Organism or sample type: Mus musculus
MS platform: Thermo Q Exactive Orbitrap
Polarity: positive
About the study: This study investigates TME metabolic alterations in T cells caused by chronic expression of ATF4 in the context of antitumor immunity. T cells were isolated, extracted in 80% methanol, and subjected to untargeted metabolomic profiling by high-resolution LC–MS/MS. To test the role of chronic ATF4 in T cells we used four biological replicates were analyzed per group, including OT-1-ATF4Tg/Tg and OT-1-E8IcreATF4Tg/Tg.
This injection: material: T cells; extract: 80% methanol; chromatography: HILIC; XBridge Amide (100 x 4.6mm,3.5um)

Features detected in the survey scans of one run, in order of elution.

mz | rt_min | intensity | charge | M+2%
438.3784 | 24.71 | 3.2e4 | - | -
336.3102 | 24.71 | 3.0e4 | - | -
258.2788 | 24.71 | 2.9e4 | - | -
166.1225 | 24.71 | 2.4e4 | - | -
126.1106 | 24.71 | 2.0e4 | - | -
105.0698 | 24.74 | 7.1e4 | - | -
195.1854 | 24.74 | 4.7e4 | - | -
146.0962 | 24.74 | 4.4e4 | - | -
173.1072 | 24.74 | 2.4e4 | - | -
190.1184 | 24.74 | 1.9e4 | - | -
227.1537 | 24.74 | 1.9e4 | - | -
188.2006 | 24.77 | 2.0e5 | 1 | -
152.1432 | 24.77 | 1.2e5 | - | -
179.1542 | 24.77 | 7.3e4 | - | -
183.1490 | 24.77 | 5.4e4 | - | -
159.0915 | 24.77 | 4.9e4 | - | -
167.1541 | 24.77 | 4.2e4 | - | -
193.1698 | 24.77 | 4.0e4 | - | -
201.1384 | 24.77 | 3.7e4 | - | -
108.0807 | 24.77 | 3.2e4 | - | -
380.3362 | 24.77 | 3.2e4 | - | -
209.2010 | 24.77 | 3.1e4 | - | -
424.3627 | 24.77 | 2.6e4 | - | -
170.0963 | 24.77 | 2.1e4 | - | -
132.1209 | 24.77 | 2.0e4 | - | -
133.0316 | 24.77 | 1.9e4 | - | -
198.1276 | 24.77 | 1.9e4 | - | -
680.4778 | 24.80 | 2.9e4 | - | -
146.9802 | 24.80 | 2.5e4 | - | -
168.1381 | 24.80 | 2.2e4 | - | -
247.2459 | 24.80 | 2.2e4 | - | -
407.3011 | 24.83 | 2.0e5 | 1 | -
218.2113 | 24.83 | 1.8e5 | 1 | -
173.1284 | 24.83 | 1.7e5 | 1 | 19
153.1384 | 24.83 | 1.3e5 | - | -
432.2374 | 24.83 | 9.2e4 | - | -
195.1490 | 24.83 | 8.1e4 | - | -
180.1129 | 24.83 | 6.5e4 | - | -
434.3120 | 24.83 | 6.5e4 | - | -
144.0807 | 24.83 | 6.2e4 | - | -
144.1382 | 24.83 | 4.8e4 | - | -
130.1590 | 24.83 | 4.2e4 | - | -
147.0915 | 24.83 | 3.9e4 | - | -
152.1068 | 24.83 | 3.6e4 | - | -
159.0996 | 24.83 | 2.0e4 | - | -
188.1181 | 24.83 | 1.9e4 | - | -
133.0759 | 24.86 | 5.6e4 | - | -
161.0788 | 24.86 | 4.6e4 | - | -
163.1228 | 24.86 | 4.0e4 | - | -
83.0516 | 24.86 | 3.4e4 | - | -
224.1853 | 24.86 | 3.0e4 | - | -
138.1276 | 24.86 | 2.8e4 | - | -
197.1647 | 24.86 | 2.8e4 | - | -
164.1069 | 24.86 | 2.4e4 | - | -
100.1120 | 24.89 | 4.2e5 | - | -
83.0400 | 24.89 | 2.5e4 | - | -
109.0760 | 24.91 | 2.3e5 | - | -
110.0600 | 24.91 | 1.9e5 | - | -
163.0864 | 24.91 | 5.5e4 | - | -
421.3168 | 24.94 | 4.8e5 | 1 | 3
84.0574 | 24.94 | 2.1e5 | - | -
376.2583 | 24.94 | 1.8e5 | - | -
449.3482 | 24.94 | 1.4e5 | - | -
768.5356 | 24.94 | 1.1e5 | 1 | -
135.0915 | 24.94 | 2.3e4 | - | -
154.1054 | 24.97 | 2.0e4 | - | -
61.0286 | 25.00 | 1.3e5 | - | -
84.0574 | 25.01 | 2.9e5 | - | -
124.0757 | 25.01 | 7.6e4 | - | -
138.1106 | 25.01 | 2.2e4 | - | -
87.0916 | 25.02 | 9.6e4 | - | -
77.0710 | 25.02 | 7.9e4 | - | -
60.0810 | 25.02 | 6.7e4 | - | -
71.0240 | 25.02 | 3.9e4 | - | -
110.0793 | 25.02 | 1.9e4 | - | -
89.1154 | 25.03 | 6.0e4 | - | -
110.0712 | 25.03 | 4.9e4 | - | -
102.0549 | 25.04 | 4.8e5 | 1 | -
85.0840 | 25.04 | 6.5e4 | - | -
166.1051 | 25.04 | 3.4e4 | - | -
121.0760 | 25.04 | 2.3e4 | - | -
100.1120 | 25.05 | 4.9e5 | 1 | -
169.1333 | 25.05 | 9.9e4 | - | -
149.1072 | 25.05 | 2.4e4 | - | -
73.0760 | 25.05 | 2.2e4 | - | -
111.0634 | 25.05 | 1.9e4 | - | -
182.1901 | 25.06 | 2.5e5 | 1 | -
182.1366 | 25.06 | 1.8e5 | - | -
141.1385 | 25.06 | 3.3e4 | - | -
214.2527 | 25.06 | 2.5e4 | - | -
154.1588 | 25.06 | 2.0e4 | - | -
449.3480 | 25.07 | 1.4e5 | - | -
119.0603 | 25.07 | 3.1e4 | - | -
238.0990 | 25.07 | 3.0e4 | - | -
156.1382 | 25.09 | 8.4e4 | - | -
188.9573 | 25.09 | 2.0e4 | - | -
190.9570 | 25.10 | 1.9e4 | - | -
114.1277 | 25.12 | 9.8e4 | - | -
172.1693 | 25.12 | 1.9e4 | - | -
552.6073 | 25.13 | 1.7e5 | 1 | -
130.1226 | 25.13 | 7.4e4 | - | -
192.1593 | 25.13 | 4.2e4 | - | -
118.1225 | 25.14 | 3.0e5 | 1 | -
142.1225 | 25.14 | 3.8e4 | - | -
524.5754 | 25.14 | 2.0e4 | - | -
418.2216 | 25.15 | 4.2e4 | - | -
92.0980 | 25.15 | 2.1e4 | - | -
376.2580 | 25.16 | 2.2e5 | - | -
768.5352 | 25.16 | 1.7e5 | 1 | -
432.2373 | 25.16 | 1.3e5 | 1 | -
404.2059 | 25.16 | 9.7e4 | - | -
460.2689 | 25.16 | 3.3e4 | - | -
132.1210 | 25.16 | 1.8e4 | - | -
132.0964 | 25.17 | 4.6e4 | - | -
74.0942 | 25.17 | 3.6e4 | - | -
91.0946 | 25.18 | 5.8e4 | - | -
152.1262 | 25.18 | 1.9e4 | - | -
120.1018 | 25.19 | 2.1e4 | - | -
580.6380 | 25.20 | 1.2e5 | - | -
83.0689 | 25.20 | 6.4e4 | - | -
146.1367 | 25.20 | 2.0e4 | - | -
156.1211 | 25.20 | 1.9e4 | - | -
83.0578 | 25.21 | 3.3e5 | - | -
240.1801 | 25.21 | 7.3e4 | - | -
132.0969 | 25.21 | 5.5e4 | - | -
166.1337 | 25.21 | 2.3e4 | - | -
141.1133 | 25.22 | 2.2e4 | - | -
190.1434 | 25.22 | 2.2e4 | - | -
132.1206 | 25.23 | 2.6e4 | - | -
376.2580 | 25.24 | 4.2e5 | 1 | -
768.5350 | 25.24 | 2.8e5 | 1 | -
407.3007 | 25.24 | 2.3e5 | - | -
449.3477 | 25.24 | 1.8e5 | 1 | -
432.2371 | 25.24 | 1.2e5 | - | -
404.2059 | 25.24 | 1.1e5 | - | -
434.3113 | 25.24 | 4.6e4 | - | -
760.5804 | 25.24 | 4.1e4 | - | -
291.9935 | 25.25 | 3.7e4 | - | -
581.6411 | 25.26 | 5.2e4 | - | -
83.0521 | 25.28 | 6.6e4 | - | -
83.0512 | 25.29 | 7.9e4 | - | -
124.0915 | 25.29 | 2.2e4 | - | -
93.0447 | 25.29 | 2.2e4 | - | -
84.0663 | 25.30 | 4.3e4 | - | -
83.0805 | 25.30 | 3.1e4 | - | -
219.1852 | 25.31 | 2.1e4 | - | -
208.1441 | 25.31 | 2.0e4 | - | -
223.1914 | 25.31 | 2.0e4 | - | -
152.1180 | 25.32 | 1.3e5 | - | -
139.0946 | 25.32 | 2.7e4 | - | -
142.0973 | 25.32 | 2.0e4 | - | -
83.0688 | 25.33 | 7.2e4 | - | -
132.0970 | 25.33 | 6.6e4 | - | -
150.1275 | 25.33 | 1.9e4 | - | -
162.1024 | 25.34 | 2.4e4 | - | -
242.1858 | 25.34 | 2.2e4 | - | -
194.1649 | 25.35 | 2.0e4 | - | -
202.1799 | 25.36 | 9.5e4 | - | -
132.0970 | 25.36 | 6.3e4 | - | -
140.0703 | 25.36 | 2.7e4 | - | -
376.2578 | 25.37 | 1.9e5 | - | -
124.0913 | 25.37 | 2.9e4 | - | -
124.0910 | 25.41 | 3.7e4 | - | -
209.1111 | 25.41 | 1.9e4 | - | -
273.1534 | 25.42 | 2.2e4 | - | -
421.3164 | 25.44 | 3.7e5 | 1 | -
376.2580 | 25.44 | 3.3e5 | 1 | -
768.5349 | 25.44 | 2.0e5 | 1 | -
407.3007 | 25.44 | 1.3e5 | 1 | -
132.0966 | 25.44 | 7.9e4 | - | -
434.3118 | 25.44 | 4.8e4 | - | -
124.0821 | 25.44 | 3.5e4 | - | -
132.1210 | 25.44 | 3.0e4 | - | -
155.1288 | 25.44 | 1.8e4 | - | -
227.1749 | 25.45 | 7.9e4 | - | -
176.0916 | 25.45 | 2.5e4 | - | -
196.1258 | 25.45 | 2.1e4 | - | -
83.0567 | 25.46 | 9.5e4 | - | -
124.0913 | 25.46 | 4.0e4 | - | -
133.0988 | 25.46 | 3.6e4 | - | -
296.1498 | 25.47 | 2.3e4 | - | -
119.0603 | 25.47 | 2.1e4 | - | -
146.0922 | 25.47 | 2.1e4 | - | -
121.0589 | 25.47 | 2.0e4 | - | -
84.0573 | 25.49 | 3.3e5 | - | -
255.1235 | 25.49 | 2.3e4 | - | -
129.1384 | 25.49 | 2.0e4 | - | -
132.1109 | 25.49 | 2.0e4 | - | -
95.0633 | 25.53 | 4.8e4 | - | -
221.2008 | 25.53 | 3.0e4 | - | -
164.1432 | 25.53 | 2.0e4 | - | -
244.1549 | 25.57 | 2.5e4 | - | -
118.0902 | 25.57 | 2.5e4 | - | -
200.1835 | 25.57 | 2.0e4 | - | -
132.0966 | 25.58 | 8.3e4 | - | -
83.0513 | 25.58 | 6.9e4 | - | -
230.1298 | 25.58 | 1.9e4 | - | -
83.0577 | 25.59 | 3.0e5 | - | -
132.1120 | 25.59 | 2.8e4 | - | -
84.0662 | 25.60 | 3.9e4 | - | -
